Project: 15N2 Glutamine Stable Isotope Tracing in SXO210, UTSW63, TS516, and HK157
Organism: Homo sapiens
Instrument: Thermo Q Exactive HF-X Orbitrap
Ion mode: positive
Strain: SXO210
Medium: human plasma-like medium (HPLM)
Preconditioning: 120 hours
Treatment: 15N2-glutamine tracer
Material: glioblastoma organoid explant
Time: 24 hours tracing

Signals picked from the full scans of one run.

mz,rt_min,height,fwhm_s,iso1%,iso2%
503.375,9.85,3.9e4,14,-,-
464.968,9.85,3.8e4,10,-,-
320.973,9.87,2.8e5,12,-,-
129.102,9.87,3.9e4,15,-,-
74.096,9.89,1.3e6,95,5,-
212.099,9.89,2.9e5,24,-,-
156.080,9.89,1.1e5,13,-,-
266.172,9.91,4.7e4,45,-,-
278.099,9.93,7.7e4,8,-,-
188.115,9.93,6.1e4,9,-,-
297.099,9.93,5.4e4,15,-,-
239.148,9.95,6.7e4,16,-,-
205.154,9.95,6.6e4,18,-,-
420.317,9.95,5.5e4,16,-,-
296.101,9.95,4.6e4,41,-,-
300.201,9.95,3.9e4,9,-,-
277.102,9.97,6.3e5,9,13,-
124.087,9.97,5.7e5,16,-,-
118.065,9.97,6.4e4,23,-,-
122.078,10.01,1.4e5,15,-,-
275.977,10.01,4.1e4,47,-,-
116.107,10.03,6.3e4,30,-,-
164.128,10.05,1.9e5,32,-,-
122.056,10.05,1.2e5,7,-,-
118.083,10.05,7.5e4,27,-,-
233.914,10.05,7.1e4,7,-,-
156.041,10.05,6.8e4,9,-,-
304.898,10.05,5.8e4,32,-,-
220.924,10.05,5.1e4,33,-,-
194.997,10.05,4.5e4,47,-,-
433.329,10.05,4.3e4,21,-,-
225.202,10.07,1.5e5,24,-,-
142.097,10.07,5.6e4,33,-,-
151.096,10.07,5.0e4,37,-,-
80.948,10.07,4.7e4,10,-,-
139.987,10.07,4.4e4,28,-,-
125.071,10.09,4.6e5,174,-,-
156.080,10.09,1.5e5,12,-,-
156.082,10.09,8.3e4,5,-,-
156.113,10.09,6.9e4,25,-,-
